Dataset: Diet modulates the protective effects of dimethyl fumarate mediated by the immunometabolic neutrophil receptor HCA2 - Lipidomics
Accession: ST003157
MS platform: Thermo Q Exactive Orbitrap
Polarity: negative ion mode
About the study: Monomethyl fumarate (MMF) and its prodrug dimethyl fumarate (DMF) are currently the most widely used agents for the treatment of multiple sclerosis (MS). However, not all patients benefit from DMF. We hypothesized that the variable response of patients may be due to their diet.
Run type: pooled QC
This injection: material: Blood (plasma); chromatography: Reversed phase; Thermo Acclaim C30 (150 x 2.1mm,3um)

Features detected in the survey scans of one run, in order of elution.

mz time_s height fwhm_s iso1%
990.573 695 1.8e5 16 60
1618.945 695 1.2e5 12 -
940.553 695 1.1e5 16 59
1184.549 695 9.4e4 16 -
1119.535 695 8.7e4 12 -
762.568 698 3.7e5 19 49
792.580 698 3.4e5 15 53
789.616 698 2.5e5 15 45
879.663 698 2.4e5 19 -
908.599 698 1.9e5 12 -
769.561 698 1.2e5 12 -
936.596 698 7.9e4 12 -
946.503 701 4.8e5 12 50
1529.137 701 3.0e5 9 -
818.536 701 1.6e5 13 -
780.592 701 1.5e5 19 -
1938.152 701 1.2e5 19 86
702.545 701 9.0e4 12 -
1666.203 703 5.0e5 16 130
788.583 703 4.9e5 19 45
1578.147 703 3.8e5 13 116
1152.561 703 3.8e5 25 56
438.099 703 3.6e5 19 -
1734.190 703 3.5e5 16 102
1802.179 703 2.7e5 16 99
814.599 703 2.6e5 19 51
1554.148 703 2.6e5 13 -
1220.548 703 2.0e5 29 64
962.611 703 1.8e5 19 -
1162.515 703 1.7e5 22 49
897.599 703 1.7e5 19 -
1920.185 703 1.6e5 13 100
1870.169 703 1.6e5 19 123
1230.502 703 9.0e4 19 -
965.586 703 8.4e4 16 -
1098.588 703 7.4e4 19 -
1998.116 703 5.6e4 30 -
1642.202 707 4.7e5 19 104
894.623 707 4.2e5 19 62
1784.208 707 4.2e5 13 102
1002.539 707 4.1e5 16 58
1026.538 707 3.8e5 16 54
1070.527 707 3.6e5 22 58
1710.189 707 3.0e5 22 99
1094.525 707 2.9e5 19 59
1852.195 707 2.8e5 13 105
1472.883 707 2.8e5 13 80
1779.179 707 2.6e5 19 54
870.580 707 2.5e5 16 62
1630.205 707 2.0e5 13 78
1846.165 707 1.8e5 27 84
2639.786 707 1.5e5 13 118
2547.791 707 1.4e5 13 83
1907.132 707 1.4e5 10 -
762.511 707 1.3e5 13 -
788.547 707 1.2e5 13 -
1040.553 707 1.2e5 19 -
938.567 707 1.2e5 19 -
724.531 707 1.2e5 13 -
1988.167 707 9.3e4 13 -
1838.138 707 8.3e4 38 -
728.562 707 7.9e4 16 -
1882.122 707 7.9e4 16 -
1819.171 707 7.9e4 13 -
1862.153 707 7.7e4 24 105
1982.138 707 7.7e4 36 -
2100.139 707 6.4e4 19 119
1974.116 707 6.1e4 41 -
758.572 710 4.7e5 19 41
1896.178 710 3.9e5 16 97
846.580 710 3.3e5 21 -
1872.177 710 3.2e5 24 104
871.626 710 2.9e5 27 -
886.581 710 2.8e5 25 49
1586.152 710 2.7e5 13 101
1964.167 710 2.6e5 19 82
938.612 710 2.3e5 28 59
900.635 710 2.0e5 16 52
2572.798 710 1.9e5 13 74
873.603 710 1.9e5 26 65
800.563 710 1.9e5 13 -
2616.789 710 1.6e5 13 -
954.569 710 1.3e5 30 69
1698.192 710 1.2e5 13 88
2707.764 710 1.2e5 16 134
2032.151 710 1.1e5 22 121
2776.757 710 1.0e5 13 -
986.569 710 1.0e5 18 -
1914.152 710 1.0e5 25 92
1010.575 710 9.5e4 24 -
405.190 710 9.4e4 41 -
1009.579 710 9.2e4 27 -
916.571 710 9.1e4 45 -
1076.541 710 9.1e4 26 -
1078.561 710 8.1e4 29 -
1726.183 710 7.5e4 18 127
2751.757 710 6.8e4 16 -
1751.185 710 6.6e4 24 -
1932.138 710 6.4e4 36 -
1033.574 710 6.3e4 19 -
784.552 714 5.7e5 16 46
841.647 714 3.5e5 16 51
910.520 714 3.2e5 13 54
1138.515 714 2.0e5 26 79
1940.163 714 2.0e5 27 95
982.555 714 1.7e5 28 -
1074.589 714 1.5e5 30 -
1006.601 714 1.4e5 27 51
1206.503 714 1.3e5 30 69
2008.155 714 1.3e5 24 96
1130.565 714 1.2e5 30 -
1767.182 714 9.9e4 13 58
1274.488 714 9.5e4 24 68
941.592 714 9.3e4 24 -
1022.555 714 9.2e4 27 -
2076.133 714 7.2e4 23 105
1008.551 714 7.1e4 24 -
1090.544 714 7.0e4 24 -
914.568 717 1.8e5 24 -
1288.534 717 1.1e5 29 -
1046.494 717 1.1e5 12 -
979.510 717 9.7e4 12 -
1983.142 717 7.3e4 35 60
2144.127 717 6.6e4 13 -
704.562 720 3.5e5 19 43
832.571 720 1.2e5 13 56
906.586 720 1.1e5 13 -
878.555 720 1.1e5 13 -
1781.164 720 6.3e4 13 -
1122.547 720 6.3e4 23 -
1342.475 720 5.3e4 22 -
1258.518 720 4.1e4 17 -
1196.548 723 4.8e5 29 56
1264.534 723 2.8e5 25 56
1332.523 723 2.2e5 22 49
850.646 723 1.5e5 13 60
1118.530 723 1.3e5 23 78
1050.543 723 1.3e5 35 -
1077.563 723 1.2e5 23 -
1210.565 723 1.1e5 25 -
1602.206 723 1.1e5 16 102
990.573 723 9.9e4 27 -
900.556 723 8.6e4 14 -
1052.548 723 7.9e4 17 -
1213.538 723 7.5e4 22 -
1740.200 723 6.8e4 23 -
1144.527 723 6.5e4 17 -
1576.192 723 6.4e4 17 132
1058.561 723 6.3e4 22 71
863.570 723 6.0e4 10 -
1808.179 723 5.9e4 13 -
1849.154 723 5.8e4 19 -
1322.490 723 5.7e4 21 -
968.546 723 5.6e4 14 -
1536.489 723 5.4e4 19 -
850.562 723 5.0e4 24 -
1816.196 723 5.0e4 14 113
2147.113 723 4.0e4 10 -
956.539 723 3.9e4 16 -
1104.523 723 3.7e4 14 -
1466.877 725 4.5e5 14 71
752.563 725 3.4e5 14 50
926.573 725 2.6e5 19 54
1400.509 725 1.3e5 24 66
1186.518 725 8.5e4 24 75
1145.551 725 8.5e4 19 -
815.633 725 8.4e4 14 -
1238.519 725 8.3e4 24 -
1278.553 725 7.7e4 22 59
1254.505 725 7.5e4 17 77
2078.138 725 6.8e4 14 -
1171.534 725 6.3e4 27 -
1534.865 725 5.8e4 8 86
1346.543 725 5.7e4 16 -
1681.228 725 5.6e4 10 -
1748.213 725 4.9e4 11 -
1876.164 725 4.9e4 11 -
1276.538 725 4.2e4 13 -
894.550 725 3.9e4 19 -
936.599 727 4.4e5 16 55
1004.587 727 2.5e5 16 63
808.588 727 1.9e5 16 53
994.558 727 1.7e5 19 58
859.589 727 1.6e5 16 37
1140.565 727 1.1e5 16 56
1130.536 727 1.0e5 16 -
1073.578 727 8.6e4 16 -
1468.499 727 8.4e4 19 58
1307.510 727 3.6e4 16 -
1062.548 730 1.4e5 16 57
1208.557 730 7.4e4 13 74
674.516 730 7.3e4 11 52
786.614 730 7.3e4 11 54
740.609 730 6.0e4 11 -
521.496 730 5.7e4 11 -
1199.524 730 5.3e4 14 -
901.589 730 5.1e4 11 -
905.680 730 4.7e4 11 -
772.634 731 7.6e4 14 62
1064.508 731 5.2e4 9 93
394.891 731 4.9e4 46 -
957.575 733 2.4e5 11 51
860.546 733 2.2e5 14 59
928.534 733 1.0e5 14 73
996.521 733 8.4e4 11 70
1161.539 733 7.4e4 11 -
730.544 733 5.4e4 11 -
1306.506 733 5.0e4 24 -
768.521 735 1.5e5 14 49
836.546 735 1.4e5 11 52
1025.564 735 1.4e5 11 47
588.900 735 1.2e5 19 -
520.912 735 1.1e5 21 -
1093.552 735 9.9e4 11 66
656.888 735 7.7e4 19 -
904.536 735 6.9e4 11 -
884.601 735 5.9e4 10 63
972.527 735 5.8e4 9 -
724.877 735 5.8e4 11 -
756.594 735 5.5e4 20 -
452.925 735 5.3e4 14 -
836.509 735 5.2e4 11 -
1229.521 735 5.1e4 11 -
904.496 735 5.1e4 10 -
602.916 735 4.4e4 11 -
952.589 735 3.9e4 10 -
316.948 735 3.8e4 21 -
1297.511 735 3.6e4 10 -
1040.514 735 3.5e4 10 -
1133.496 735 3.2e4 10 -
912.540 738 3.8e5 13 52
980.528 738 3.1e5 13 54
1048.515 738 2.1e5 13 57
1116.502 738 1.5e5 13 -
1184.490 738 8.7e4 13 -
534.928 738 4.3e4 11 -
786.568 741 3.4e5 17 51
866.632 741 2.8e5 25 57
834.570 741 2.5e5 17 54
738.512 741 1.9e5 13 -
956.679 741 1.4e5 13 59
854.558 741 4.4e4 10 -
934.619 741 4.4e4 13 -
726.548 744 2.5e5 20 45
1116.561 744 2.0e5 20 51
1522.903 744 1.7e5 15 77
1044.578 744 1.2e5 20 58
1112.564 744 7.4e4 23 -
1252.536 744 7.2e4 25 -
990.537 744 6.9e4 15 -
902.563 744 5.4e4 15 -
980.585 747 4.7e5 20 53
1515.386 747 4.0e5 12 97
954.510 747 3.9e5 15 52
908.603 747 3.5e5 18 54
1549.382 747 3.4e5 9 52
780.594 747 3.2e5 15 40
1048.574 747 2.9e5 20 57
814.600 747 2.5e5 18 40
1684.856 747 2.5e5 15 97
1583.375 747 2.3e5 9 -
1022.498 747 2.0e5 15 59
1086.590 747 1.8e5 23 54
2280.492 747 1.7e5 9 104
976.591 747 1.7e5 23 60
764.527 747 1.5e5 13 60
982.693 747 1.4e5 15 80
325.185 747 1.3e5 52 -
1154.579 747 1.2e5 20 65
1562.897 747 1.2e5 15 77
378.154 747 1.2e5 31 -
835.526 747 1.1e5 13 -
1090.483 747 1.1e5 15 -
1184.550 747 1.0e5 25 60
808.507 747 9.0e4 13 -
1752.845 747 8.8e4 15 110
1534.806 747 8.7e4 12 -
1630.881 747 7.9e4 15 -
370.225 747 7.8e4 12 -
870.551 747 7.8e4 20 74
294.180 747 7.1e4 31 -
932.915 747 7.0e4 15 -
339.201 747 6.8e4 55 -
862.559 747 6.6e4 10 -
898.923 747 6.6e4 15 -
1589.176 747 6.5e4 13 -
315.042 747 5.9e4 49 -
1126.518 747 5.8e4 13 -
967.411 747 4.8e4 15 -
1983.175 747 4.3e4 15 -
2292.492 750 3.8e5 15 112
1018.602 750 3.1e5 20 59
822.604 750 3.0e5 18 46
1168.751 750 1.7e5 9 100
780.557 750 1.7e5 12 47
1656.225 750 1.6e5 12 78
2360.479 750 1.5e5 15 153
1562.154 750 1.4e5 12 95
896.476 750 1.3e5 15 -
1480.736 750 1.1e5 12 135
1694.235 750 1.1e5 12 -
1792.195 750 1.1e5 15 83
2428.467 750 9.4e4 15 131
1481.740 750 8.2e4 12 152
2497.448 750 8.2e4 12 -
1699.132 750 7.5e4 15 -
1762.226 750 7.2e4 12 117
1831.214 750 7.1e4 12 -
896.641 750 6.6e4 18 -
1222.565 750 6.1e4 25 -
1399.871 750 6.1e4 12 -
1916.181 750 5.9e4 31 -
311.202 750 4.1e4 36 -
1290.550 750 3.9e4 20 -
1668.219 753 3.1e5 14 114
1736.206 753 2.8e5 14 103
1464.897 753 2.6e5 14 85
1070.529 753 2.4e5 14 42
1804.193 753 2.3e5 14 99
1002.541 753 2.2e5 14 57
1872.178 753 1.8e5 14 97
846.581 753 1.7e5 19 66
873.601 753 1.6e5 17 63
914.567 753 1.4e5 16 -
938.613 753 1.3e5 19 -
1724.214 753 1.3e5 15 82
1940.169 753 1.1e5 14 102
900.637 753 1.0e5 16 46
941.590 753 9.5e4 17 -
1009.576 753 8.2e4 17 -
1899.199 753 5.7e4 12 -
1862.177 753 5.7e4 19 -
1196.548 756 4.4e5 16 57
1264.534 756 2.5e5 16 -
915.604 756 2.4e5 16 43
702.547 756 1.7e5 28 42
1138.517 756 1.5e5 16 68
1332.523 756 1.4e5 19 71
982.554 756 1.4e5 13 -
1074.590 756 1.2e5 19 -
1118.526 756 1.1e5 11 -
1142.578 756 1.1e5 16 60
1077.562 756 1.0e5 23 -
1006.601 756 1.0e5 22 -
2008.155 756 9.3e4 11 98
1206.504 756 9.0e4 19 78
1278.551 756 7.2e4 10 -
1266.540 756 7.2e4 23 -
2076.142 756 6.4e4 11 -
1122.543 756 5.9e4 28 -
1190.531 756 4.6e4 10 -
725.560 759 8.7e4 10 -
769.625 761 5.5e5 16 55
965.622 761 3.3e5 16 53
892.646 761 2.3e5 19 52
1033.610 761 2.1e5 16 52
1101.597 761 1.7e5 10 42
810.605 761 1.6e5 34 56
2267.480 761 1.5e5 13 -
501.433 761 1.3e5 10 -
1169.584 761 8.4e4 10 -
588.899 761 5.6e4 10 -
564.537 763 3.1e5 10 -
1277.812 763 2.9e5 13 62
906.626 763 2.4e5 16 56
1658.840 763 2.2e5 10 85
1536.878 763 1.4e5 10 -
714.511 763 1.4e5 10 -
2335.464 763 8.0e4 10 -
1075.589 763 7.2e4 28 -
311.169 763 7.0e4 46 -
729.565 763 5.6e4 10 -
1633.961 763 5.5e4 10 -
610.543 766 4.8e5 13 42
942.569 766 4.7e5 11 57
1010.556 766 3.4e5 13 -
871.621 766 3.2e5 29 53
1078.545 766 2.0e5 10 -
939.607 766 1.6e5 13 -
1619.198 766 6.8e4 24 -
743.608 769 4.3e5 17 -
2242.471 769 3.0e5 15 113
1730.175 769 2.6e5 15 70
2311.465 769 2.3e5 12 -
1438.880 769 2.2e5 15 67
1798.161 769 2.0e5 12 -
1584.938 769 1.7e5 13 83
756.592 769 1.6e5 15 -
1644.210 769 1.4e5 9 -
864.610 769 1.3e5 15 -
1713.205 769 1.1e5 11 -
1849.179 769 1.0e5 16 -
1781.192 769 9.5e4 11 163
1594.198 772 5.2e5 15 104
794.533 772 2.9e5 13 -
1662.185 772 2.5e5 15 126
1902.113 772 2.3e5 22 -
1248.308 772 1.9e5 13 98
756.557 772 1.4e5 12 -
1247.306 772 1.3e5 13 -
